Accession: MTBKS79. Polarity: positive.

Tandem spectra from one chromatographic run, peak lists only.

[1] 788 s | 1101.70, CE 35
339.26:6 485.18:13 486.28:6 607.21:10 647.31:26 665.33:100 891.42:4 892.40:5 970.39:5 1043.40:26 1083.49:27

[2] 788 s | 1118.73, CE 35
667.44:100

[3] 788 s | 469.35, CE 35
154.14:41 264.99:21 286.25:20 307.26:13 320.70:24 335.60:16 336.98:30 340.13:24 341.04:37 345.29:14 346.21:12 348.31:35 351.20:32 370.96:41 377.37:12 387.34:11 411.04:51 422.68:22 424.84:20 427.47:30 433.27:86 433.93:19 444.70:19 451.14:80 452.19:23 453.15:100 457.53:57 460.58:40

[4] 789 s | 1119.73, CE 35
748.09:56 945.16:100 1072.19:65

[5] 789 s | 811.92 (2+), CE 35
666.21:14 666.98:5 680.26:51 680.99:21 723.05:19 728.52:4 736.79:100 737.52:48 788.56:23 793.89:14 802.13:10 1065.50:4 1066.48:7 1164.48:8 1165.53:22 1166.59:6 1222.57:7 1223.52:4

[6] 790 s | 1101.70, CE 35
339.32:5 485.25:17 486.21:7 504.32:5 598.22:4 607.25:7 647.35:25 665.22:100 891.37:7 892.41:6 970.51:6 988.42:5 1043.52:16 1083.62:29

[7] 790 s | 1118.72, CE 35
1008.82:100

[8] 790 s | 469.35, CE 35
175.18:10 177.06:55 194.73:10 231.34:19 239.32:10 245.29:9 271.19:23 310.34:29 319.07:25 321.19:21 331.08:12 340.22:72 363.52:44 366.20:32 379.19:63 394.08:32 407.17:26 409.68:49 412.67:63 413.66:21 419.06:14 423.20:33 425.24:27 427.97:100 430.03:37 447.22:41 450.62:43 451.88:100

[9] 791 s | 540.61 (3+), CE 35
335.90:15 337.04:4 404.74:5 411.04:14 412.25:7 491.33:28 497.67:8 509.89:7 522.31:9 523.33:5 680.12:14 736.29:43 736.91:100

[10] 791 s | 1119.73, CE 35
668.92:28 827.97:35 848.48:100 987.82:9 1061.74:22

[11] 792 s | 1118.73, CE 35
621.55:93 647.79:100 666.09:55 745.27:52 833.06:82

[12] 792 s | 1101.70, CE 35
339.24:7 485.23:13 486.23:8 598.28:4 607.30:7 647.27:23 665.27:100 891.36:6 892.25:7 970.47:5 988.41:7 1043.43:21 1083.60:22

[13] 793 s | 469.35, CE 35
177.02:5 205.13:4 226.60:6 235.29:9 244.04:6 253.99:6 258.15:4 308.35:10 325.90:9 341.30:4 350.79:5 354.45:7 379.19:13 380.28:6 385.13:5 394.13:6 406.98:12 412.46:14 413.27:9 428.10:5 430.30:22 433.19:7 441.02:9 446.79:6 451.08:100

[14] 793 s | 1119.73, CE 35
830.86:91 892.21:100 1100.23:70

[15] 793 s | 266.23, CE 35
138.02:5 166.25:5 167.09:9 176.94:5 191.95:9 202.03:60 220.25:6 223.02:5 225.20:6 230.26:7 237.95:100 248.28:20 249.06:19 250.12:7 251.01:21 256.57:4

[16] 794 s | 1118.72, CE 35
825.54:100

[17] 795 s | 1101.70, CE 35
339.17:7 485.27:15 486.34:8 607.22:11 647.30:33 665.26:100 891.39:7 892.40:5 970.47:6 988.48:4 1043.37:13 1083.59:27

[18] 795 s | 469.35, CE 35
245.23:9 249.24:17 267.02:15 322.05:20 325.12:10 337.35:18 353.94:49 367.63:18 371.15:14 386.14:33 394.23:13 402.72:18 405.28:13 406.17:20 411.09:18 412.80:86 417.66:13 422.42:19 424.09:11 427.93:52 437.32:10 445.64:25 448.97:11 450.81:100 451.73:37 452.57:26 455.62:11 457.17:21

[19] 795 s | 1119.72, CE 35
1092.71:100

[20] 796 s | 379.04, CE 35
309.99:31 310.99:100

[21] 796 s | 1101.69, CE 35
339.07:5 485.30:18 486.31:8 504.29:5 607.23:12 647.36:29 665.27:100 891.46:6 970.44:6 988.58:4 1043.34:17 1083.66:31

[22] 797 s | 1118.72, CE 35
1077.58:100

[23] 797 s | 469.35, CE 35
206.07:31 235.15:8 245.15:13 246.05:23 278.39:14 283.19:11 308.27:17 322.80:28 326.00:13 334.71:9 338.48:18 363.95:28 368.94:13 378.93:26 397.38:12 407.02:13 411.43:24 412.17:79 413.00:100 422.86:25 423.90:42 427.45:12 429.28:42 432.89:17 442.35:11 445.60:16 451.21:63 453.80:31

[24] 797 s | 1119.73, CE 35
816.94:34 836.48:92 1091.68:100

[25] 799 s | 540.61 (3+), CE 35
213.32:11 219.33:12 232.93:17 292.42:11 308.25:13 310.00:28 336.14:23 337.12:14 378.14:100 407.19:17 411.28:48 430.91:9 444.06:35 445.90:20 450.77:21 456.37:7 492.94:8 498.83:20 512.64:7 513.31:17 519.33:18 521.86:11 523.15:16 555.34:12 557.81:15 678.84:11 705.08:21 736.48:77

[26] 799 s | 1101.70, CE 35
339.20:5 485.35:13 486.34:6 504.17:5 607.36:9 647.38:21 665.33:100 891.41:7 892.49:9 970.60:5 988.39:5 1043.53:19 1083.52:22

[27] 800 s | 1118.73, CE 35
665.48:36 1086.57:100

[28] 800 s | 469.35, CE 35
157.16:27 188.99:13 243.07:11 249.20:37 298.30:31 307.12:19 336.15:31 353.08:28 354.07:20 365.98:12 370.61:18 382.28:13 393.94:25 405.39:17 410.47:18 422.84:20 423.48:13 425.09:31 428.05:39 431.17:40 433.05:21 436.98:100 442.00:23 449.20:23 451.17:72 451.96:23 453.07:23 460.09:58

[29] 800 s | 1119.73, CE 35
727.07:44 920.09:100 1008.43:15 1087.79:38

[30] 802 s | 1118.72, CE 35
352.03:100 609.22:44 1101.12:33

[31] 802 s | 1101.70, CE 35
339.30:4 485.24:14 486.29:8 504.11:5 607.32:8 647.34:24 665.23:100 891.43:7 892.28:7 970.47:5 988.39:4 1043.43:22 1083.54:20

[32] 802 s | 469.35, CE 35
187.30:20 249.28:15 259.30:56 290.45:26 296.93:17 298.39:16 302.51:14 307.36:61 322.02:12 326.18:27 327.04:17 351.01:19 354.24:49 363.70:17 380.40:36 385.19:19 417.72:23 422.94:57 425.25:22 428.06:23 431.89:78 441.13:65 444.25:15 450.73:100 451.55:100 452.23:26 455.86:42 459.75:61

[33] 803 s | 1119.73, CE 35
478.35:15 634.64:11 647.91:85 736.31:100 1087.64:11 1089.81:20

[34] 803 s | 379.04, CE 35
310.03:37 310.97:100

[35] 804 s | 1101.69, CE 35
339.22:6 485.27:17 486.23:5 504.41:5 514.21:4 607.25:8 647.34:28 665.20:100 891.54:8 892.38:6 970.42:5 988.52:4 1043.45:15 1083.62:25

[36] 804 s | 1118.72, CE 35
877.35:66 1060.57:100

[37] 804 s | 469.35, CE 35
192.10:18 202.04:17 250.09:7 297.57:16 306.97:81 308.15:35 323.06:21 330.29:15 335.15:9 335.86:8 340.07:24 348.95:27 351.08:28 370.98:18 377.09:14 396.96:8 403.76:93 424.26:11 425.26:25 431.17:23 434.36:29 437.23:12 442.65:16 445.51:14 447.59:9 451.11:67 452.17:39 455.44:100

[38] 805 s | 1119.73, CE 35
1010.82:100 1073.62:15 1075.88:15 1101.04:14

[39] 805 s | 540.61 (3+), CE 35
201.24:13 245.33:14 283.18:25 298.26:13 300.27:6 308.17:7 310.13:9 336.07:40 378.25:50 393.25:5 404.76:8 408.78:10 411.18:100 413.26:9 447.25:5 453.03:4 465.09:26 483.79:5 499.30:17 519.98:47 521.98:53 523.20:10 629.58:12 681.47:17 736.45:69 745.40:21

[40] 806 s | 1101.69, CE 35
339.20:5 485.24:16 486.30:8 514.30:4 607.22:9 647.24:25 665.25:100 745.29:5 891.43:7 892.46:8 970.30:6 1043.37:17 1083.66:26

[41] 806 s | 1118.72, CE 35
537.64:41 668.70:100 681.86:43

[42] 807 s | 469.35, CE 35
226.02:19 244.28:20 248.85:11 279.11:14 306.38:13 308.06:27 309.02:8 315.08:20 315.98:9 337.08:12 339.88:9 354.18:9 356.86:10 369.40:24 371.01:27 388.64:21 410.75:12 412.30:29 413.40:38 423.02:12 425.11:20 427.99:9 435.06:14 440.89:12 445.74:11 451.19:100 452.03:29 461.91:18

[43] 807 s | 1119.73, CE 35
569.14:100 643.44:53 821.59:22 1009.48:59

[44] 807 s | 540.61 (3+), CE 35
378.14:4 379.24:4 399.28:5 411.32:8 412.29:5 491.68:19 497.86:5 505.44:12 509.82:11 512.90:6 520.28:9 522.55:7 525.32:27 627.20:5 736.73:100 738.99:6 744.75:8

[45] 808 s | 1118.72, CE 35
538.25:100 1030.35:90

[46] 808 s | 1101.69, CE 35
339.12:7 485.26:18 486.25:9 504.21:4 607.30:13 647.26:28 665.21:100 891.33:8 892.38:6 1043.49:24 1083.54:29

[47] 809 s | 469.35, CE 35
188.28:23 201.18:41 219.26:35 223.25:9 230.84:12 253.41:20 264.14:13 306.82:34 308.23:19 323.15:12 340.20:6 351.03:26 367.36:27 376.09:31 382.15:19 385.17:16 388.32:48 402.38:47 403.33:12 423.53:29 426.60:49 427.91:65 433.38:56 444.89:18 451.10:100 451.97:66 452.96:23 460.79:43

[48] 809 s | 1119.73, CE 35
890.14:63 963.83:100 1102.53:47

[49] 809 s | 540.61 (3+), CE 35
237.15:13 259.44:18 308.13:7 309.59:9 315.17:25 336.25:20 348.14:37 359.50:23 365.08:39 404.06:19 411.19:42 444.41:12 448.76:15 465.17:34 472.11:19 481.13:8 497.69:18 522.48:57 523.17:16 555.73:8 571.23:10 626.32:7 679.81:26 697.70:10 723.37:14 736.25:100 737.09:14 771.89:16

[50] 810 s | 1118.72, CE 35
648.48:100 852.38:53

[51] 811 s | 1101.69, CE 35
339.26:4 485.23:17 486.07:8 504.36:5 607.30:9 647.33:26 665.25:100 891.46:6 892.49:5 970.47:6 988.46:4 1043.42:16 1083.66:27
